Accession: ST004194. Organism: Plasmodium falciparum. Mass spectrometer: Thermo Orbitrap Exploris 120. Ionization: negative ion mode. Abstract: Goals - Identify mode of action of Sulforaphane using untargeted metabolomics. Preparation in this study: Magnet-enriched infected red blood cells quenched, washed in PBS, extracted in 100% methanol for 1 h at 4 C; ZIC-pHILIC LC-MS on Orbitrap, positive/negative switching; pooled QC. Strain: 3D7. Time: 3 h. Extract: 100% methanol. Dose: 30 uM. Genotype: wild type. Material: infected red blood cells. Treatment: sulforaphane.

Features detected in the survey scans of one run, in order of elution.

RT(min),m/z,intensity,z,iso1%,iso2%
11.39,136.863,2.6e5,-,-,-
11.39,228.965,1.8e5,-,-,-
11.39,210.932,1.5e5,-,-,-
11.39,370.235,1.5e5,-,-,-
11.39,468.128,1.4e5,-,-,-
11.39,449.198,1.3e5,-,-,-
11.39,305.065,1.2e5,-,-,-
11.39,196.065,1.1e5,-,-,-
11.39,481.136,1.1e5,-,-,-
11.39,557.248,1.1e5,-,-,-
11.39,300.049,9.2e4,-,-,-
11.39,201.017,8.9e4,-,-,-
11.39,215.092,8.6e4,-,-,-
11.39,403.184,8.5e4,-,-,-
11.39,188.068,8.4e4,-,-,-
11.39,220.147,6.5e4,-,-,-
11.41,248.984,6.4e5,-,-,-
11.41,377.086,5.7e5,-,-,-
11.41,717.478,5.3e5,-,-,-
11.41,220.971,4.6e5,-,-,-
11.41,246.057,4.1e5,-,-,-
11.41,212.963,2.9e5,-,-,-
11.41,236.105,2.8e5,-,-,-
11.41,290.044,2.5e5,-,-,-
11.41,379.083,1.8e5,-,-,-
11.41,647.380,1.6e5,-,-,-
11.41,271.228,1.5e5,-,-,-
11.41,849.511,1.2e5,1,56,-
11.41,402.987,1.2e5,-,-,-
11.41,264.058,1.2e5,-,-,-
11.41,543.233,1.1e5,-,-,-
11.41,411.091,9.7e4,-,-,-
11.41,307.166,9.6e4,-,-,-
11.41,317.076,9.3e4,-,-,-
11.41,436.230,9.0e4,-,-,-
11.41,302.534,8.7e4,-,-,-
11.41,659.114,8.3e4,-,-,-
11.41,228.081,8.3e4,-,-,-
11.41,326.961,8.3e4,-,-,-
11.41,661.395,8.2e4,-,-,-
11.41,447.173,7.6e4,-,-,-
11.41,956.692,7.6e4,-,-,-
11.41,270.252,7.1e4,-,-,-
11.41,419.177,6.9e4,-,-,-
11.42,248.054,1.6e5,-,-,-
11.42,328.169,1.5e5,-,-,-
11.42,458.092,1.4e5,-,-,-
11.42,440.082,1.3e5,-,-,-
11.42,139.007,1.3e5,-,-,-
11.42,597.147,1.2e5,-,-,-
11.42,122.025,1.1e5,-,-,-
11.42,127.051,1.1e5,-,-,-
11.42,227.093,1.0e5,-,-,-
11.42,365.002,1.0e5,-,-,-
11.42,789.141,1.0e5,-,-,-
11.42,329.249,9.3e4,-,-,-
11.42,202.960,8.5e4,-,-,-
11.42,217.072,8.3e4,-,-,-
11.42,149.045,7.7e4,-,-,-
11.44,324.052,6.1e5,-,-,-
11.44,171.832,3.3e5,-,-,-
11.44,313.081,2.2e5,-,-,-
11.44,187.061,2.2e5,-,-,-
11.44,157.051,1.8e5,-,-,-
11.44,229.012,1.7e5,-,-,-
11.44,221.082,1.6e5,-,-,-
11.44,303.049,1.3e5,-,-,-
11.44,492.064,1.2e5,-,-,-
11.44,513.123,1.2e5,-,-,-
11.44,517.024,1.2e5,-,-,-
11.44,320.052,1.1e5,-,-,-
11.44,623.343,1.0e5,-,-,-
11.44,380.014,9.9e4,-,-,-
11.45,119.035,3.9e5,-,-,-
11.45,415.112,2.0e5,-,-,-
11.45,301.065,1.9e5,-,-,-
11.45,92.928,1.7e5,-,-,-
11.45,197.093,1.3e5,-,-,-
11.45,324.026,1.3e5,-,-,-
11.45,268.076,1.0e5,-,-,-
11.45,219.051,9.3e4,-,-,-
11.45,203.092,7.8e4,-,-,-
11.47,87.009,5.5e5,-,-,-
11.47,178.051,3.6e5,-,-,-
11.47,132.034,2.8e5,-,-,-
11.47,215.038,2.2e5,-,-,-
11.47,115.040,2.0e5,-,-,-
11.47,105.019,1.9e5,-,-,-
11.47,88.004,1.8e5,-,-,-
11.47,622.106,1.8e5,-,-,-
11.47,102.020,1.3e5,-,-,-
11.47,213.077,1.0e5,-,-,-
11.47,201.113,1.0e5,-,-,-
11.47,162.982,8.9e4,-,-,-
11.47,185.046,8.9e4,-,-,-
11.47,189.077,8.8e4,-,-,-
11.47,378.089,8.6e4,-,-,-
11.47,144.030,8.3e4,-,-,-
11.48,161.045,4.6e5,-,-,-
11.48,187.098,4.3e5,-,-,-
11.48,132.027,3.4e5,-,-,-
11.48,326.026,2.8e5,-,-,-
11.48,173.082,2.4e5,-,-,-
11.48,159.066,1.9e5,-,-,-
11.48,272.063,1.2e5,-,-,-
11.48,185.118,1.1e5,-,-,-
11.48,332.153,1.1e5,-,-,-
11.48,630.112,1.0e5,-,-,-
11.48,300.081,1.0e5,-,-,-
11.48,311.223,9.8e4,-,-,-
11.48,201.077,9.7e4,-,-,-
11.48,203.020,9.0e4,-,-,-
11.48,207.051,8.6e4,-,-,-
11.48,93.020,8.5e4,-,-,-
11.48,199.061,8.5e4,-,-,-
11.48,211.098,7.5e4,-,-,-
11.48,225.124,7.2e4,-,-,-
11.50,456.066,4.3e5,1,19,-
11.50,647.065,3.6e5,1,29,-
11.50,131.035,2.7e5,-,-,-
11.50,628.056,2.2e5,-,-,-
11.50,380.987,2.1e5,-,-,-
11.50,474.147,2.1e5,-,-,-
11.50,82.954,1.8e5,-,-,-
11.50,610.115,1.7e5,-,-,-
11.50,129.056,1.7e5,-,-,-
11.50,487.336,1.2e5,-,-,-
11.50,132.025,1.0e5,-,-,-
11.50,277.217,9.8e4,-,-,-
11.50,183.103,9.6e4,-,-,-
11.50,506.095,9.4e4,-,-,-
11.50,467.071,7.9e4,-,-,-
11.51,115.004,5.9e5,-,-,-
11.51,193.815,5.7e5,-,-,-
11.51,194.906,4.7e5,-,-,-
11.51,401.006,3.8e5,-,-,-
11.51,145.051,3.0e5,-,-,-
11.51,170.997,2.7e5,-,-,-
11.51,179.842,2.0e5,-,-,-
11.51,598.391,2.0e5,-,-,-
11.51,457.248,1.6e5,-,-,-
11.51,372.115,1.6e5,-,-,-
11.51,173.829,1.5e5,-,-,-
11.51,171.066,1.5e5,-,-,-
11.51,94.925,1.5e5,-,-,-
11.51,298.247,1.5e5,-,-,-
11.51,315.096,1.3e5,-,-,-
11.51,319.007,1.1e5,-,-,-
11.51,233.067,1.1e5,-,-,-
11.51,215.129,1.0e5,-,-,-
11.51,433.052,8.8e4,-,-,-
11.51,158.082,8.7e4,-,-,-
11.51,969.705,8.3e4,-,-,-
11.51,84.951,7.8e4,-,-,-
11.51,669.047,7.6e4,-,-,-
11.51,313.239,7.4e4,-,-,-
11.53,170.833,4.6e5,-,-,-
11.53,135.895,4.0e5,-,-,-
11.53,179.056,3.5e5,-,-,-
11.53,172.830,2.7e5,-,-,-
11.53,71.014,2.7e5,-,-,-
11.53,143.035,2.2e5,-,-,-
11.53,304.061,1.7e5,-,-,-
11.53,312.094,1.6e5,-,-,-
11.53,158.847,1.5e5,-,-,-
11.53,219.034,1.3e5,-,-,-
11.53,471.263,1.2e5,-,-,-
11.53,389.270,1.2e5,-,-,-
11.53,500.030,1.0e5,-,-,-
11.53,398.118,9.0e4,-,-,-
11.53,534.117,8.6e4,-,-,-
11.53,294.083,8.5e4,-,-,-
11.53,323.041,8.2e4,-,-,-
11.53,199.134,7.9e4,-,-,-
11.53,416.190,7.8e4,-,-,-
11.53,485.279,7.0e4,-,-,-
11.53,492.311,6.9e4,-,-,-
11.53,129.092,6.6e4,-,-,-
11.54,193.035,5.4e5,1,9,-
11.54,478.048,4.5e5,1,18,-
11.54,136.863,3.0e5,-,-,-
11.54,238.108,2.9e5,-,-,-
11.54,168.836,2.6e5,-,-,-
11.54,116.035,2.2e5,-,-,-
11.54,142.051,1.8e5,-,-,-
11.54,144.067,1.5e5,-,-,-
11.54,174.829,1.4e5,-,-,-
11.54,90.028,1.1e5,-,-,-
11.54,390.071,1.1e5,-,-,-
11.54,149.009,1.1e5,-,-,-
11.54,181.018,8.3e4,-,-,-
11.54,189.976,8.2e4,-,-,-
11.54,661.114,7.7e4,-,-,-
11.54,169.098,7.7e4,-,-,-
11.54,215.056,7.3e4,-,-,-
11.54,188.072,6.8e4,-,-,-
11.54,130.957,6.8e4,-,-,-
11.56,189.040,3.6e5,-,-,-
11.56,177.040,3.1e5,-,-,-
11.56,170.082,1.8e5,-,-,-
